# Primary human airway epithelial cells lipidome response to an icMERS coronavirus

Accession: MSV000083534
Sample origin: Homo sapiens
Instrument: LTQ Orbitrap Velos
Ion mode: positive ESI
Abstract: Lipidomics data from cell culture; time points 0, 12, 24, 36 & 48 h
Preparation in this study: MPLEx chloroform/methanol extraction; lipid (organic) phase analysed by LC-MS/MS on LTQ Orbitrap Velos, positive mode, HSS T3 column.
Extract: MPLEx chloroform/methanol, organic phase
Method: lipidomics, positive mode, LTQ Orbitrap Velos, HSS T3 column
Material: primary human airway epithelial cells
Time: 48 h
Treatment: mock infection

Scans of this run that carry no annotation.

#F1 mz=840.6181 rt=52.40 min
mz,intensity
184.1300,5
227.2610,5
653.6417,8
654.6997,16
655.7853,100
755.7131,5
782.8132,19
822.7952,30
823.7390,8

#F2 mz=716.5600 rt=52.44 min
mz,intensity
184.0561,100
184.8144,7
573.6233,8
574.6429,14
575.6078,87
698.7136,18
699.7112,5

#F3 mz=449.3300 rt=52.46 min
mz,intensity
85.1031,8
143.0460,8
289.2451,10
290.1625,20
291.1300,24
308.3532,7
309.2813,7
351.3196,6
373.4144,8
391.4751,11
413.4459,18
431.4085,93
432.2197,8
433.1190,100

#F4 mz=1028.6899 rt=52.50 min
mz,intensity
426.2617,20
523.5978,36
524.7593,37
540.6519,77
541.7426,100
542.7133,63
702.3573,18
703.7461,16
866.2859,69
866.9460,44
967.8248,15
971.1700,37
984.9231,14
1011.0760,76

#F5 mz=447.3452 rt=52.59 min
mz,intensity
99.1130,17
141.1122,65
149.0564,6
289.1106,100
307.2209,32
429.4415,6
430.3022,5
431.1509,85

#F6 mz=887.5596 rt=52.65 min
mz,intensity
177.1741,5
184.0727,90
269.2276,7
283.0182,100
284.0219,31
285.0220,13
287.2369,13
341.3028,27
343.2590,9
519.7785,5
605.5411,13
627.5269,13
830.0693,6
869.2180,6

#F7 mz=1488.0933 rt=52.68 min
mz,intensity
732.6801,94
746.6932,14
754.6886,5
755.8960,11
756.6857,100
757.4404,5
770.7073,14
915.7506,5
939.7692,5
1429.2261,6

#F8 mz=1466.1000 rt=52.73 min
mz,intensity
732.7599,91
733.7019,100
734.6627,25
746.6906,12
747.7272,15
915.7347,4
916.7512,7
1406.2303,4

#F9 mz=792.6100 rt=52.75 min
mz,intensity
95.1078,4
146.9815,72
184.0730,100
185.0761,5
587.5024,26
588.5450,5
609.4824,63
733.4744,13

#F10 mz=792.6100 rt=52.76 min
mz,intensity
605.6790,7
606.7227,5
607.6813,13
609.6243,29
732.8811,7
733.6204,100
734.6721,7
754.8306,8
774.6974,16

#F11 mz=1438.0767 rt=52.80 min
mz,intensity
706.6681,94
707.6682,38
720.7070,14
721.6873,5
732.6909,100
733.6769,46
746.7169,14
747.7463,7
889.8268,6
915.7358,6
1379.3241,4
1380.2178,4

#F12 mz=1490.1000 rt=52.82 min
mz,intensity
732.6662,85
733.6919,97
734.6758,22
746.7109,12
747.6719,12
756.6890,90
757.6688,100
758.6840,31
770.6729,9
771.6849,17
915.8625,5
940.7810,6
1430.2836,7
1431.3492,5

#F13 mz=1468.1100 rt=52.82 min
mz,intensity
124.9996,5
184.0730,100
185.0767,20
186.0773,11

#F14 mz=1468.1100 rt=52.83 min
mz,intensity
732.7634,39
733.7618,96
734.7167,100
735.6973,52
736.6768,8
746.7294,5
747.7411,14
748.7355,15
749.7135,8
916.8463,4
917.7950,6
918.8022,4
1408.2433,7

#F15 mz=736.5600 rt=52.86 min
mz,intensity
184.0731,100
185.0767,43
186.0775,47
187.0809,11

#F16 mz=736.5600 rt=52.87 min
mz,intensity
184.0798,100
185.0555,53
186.0685,47
187.0925,9
595.6575,5
677.5533,4
693.5950,10

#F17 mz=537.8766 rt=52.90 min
mz,intensity
184.1139,5
281.0865,22
282.1299,15
283.1819,12
477.4842,5
478.3836,7
479.2721,7
481.5238,8
504.2537,28
505.2195,41
519.7140,66
520.3931,87
521.2290,100

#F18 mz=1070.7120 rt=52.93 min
mz,intensity
566.6287,13
584.6848,100
746.6661,25
908.7816,38
1052.8219,6

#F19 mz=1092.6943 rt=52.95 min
mz,intensity
527.1567,1
930.6462,11
931.6499,4
1092.6989,100

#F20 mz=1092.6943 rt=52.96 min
mz,intensity
930.8634,100
931.8452,45

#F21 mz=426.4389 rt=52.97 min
mz,intensity
128.0527,6
268.3188,5
368.3897,4
370.4298,18
380.4636,6
384.4389,7
391.4590,8
408.4435,100
409.3604,57
410.1100,4

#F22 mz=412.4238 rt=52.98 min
mz,intensity
184.1373,4
212.2641,21
240.2550,24
241.2414,4
296.3661,6
301.2450,11
351.6986,6
384.4324,9
393.7838,12
394.4743,100
395.4367,61

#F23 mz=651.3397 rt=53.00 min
mz,intensity
295.3226,78
322.0643,41
632.9700,9
634.3232,100

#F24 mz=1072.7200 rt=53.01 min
mz,intensity
498.4262,9
566.5707,15
567.7471,17
568.7120,18
584.7449,58
585.6556,98
586.7275,100
746.8058,11
747.7649,23
748.7688,41
908.8352,7
909.9702,35
910.8746,90
1054.8378,18

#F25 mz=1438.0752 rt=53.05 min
mz,intensity
706.6086,89
720.6688,13
732.6362,100
733.6197,7
746.6694,15
889.7214,6
915.8063,7
1379.1344,5

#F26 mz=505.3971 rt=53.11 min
mz,intensity
403.3327,4
445.3405,10
447.4576,8
449.3562,12
463.4726,5
469.4749,7
487.5088,100
488.5573,9

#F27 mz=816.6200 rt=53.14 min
mz,intensity
184.0706,6
629.6711,13
630.7322,15
631.6786,100
756.6976,5
757.6462,12
758.8027,9
798.7854,15
799.7097,4

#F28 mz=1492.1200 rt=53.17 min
mz,intensity
732.7101,84
733.6902,94
734.6821,21
746.6942,12
747.7392,15
758.7355,85
759.7342,100
760.7054,27
772.7209,10
773.7234,15
916.7764,6
942.7812,6
1432.2899,7
1433.2512,6

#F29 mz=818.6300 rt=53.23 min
mz,intensity
518.4584,7
562.4658,9
633.7007,30
635.6548,27
731.3910,5
732.7352,15
733.7208,100
758.8386,19
759.7671,13
760.8367,20
780.7699,9
782.7179,8
800.8347,44
801.8140,12

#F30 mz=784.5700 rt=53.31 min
mz,intensity
184.0343,100
185.0080,20
185.9710,5
724.5566,11
725.6345,4
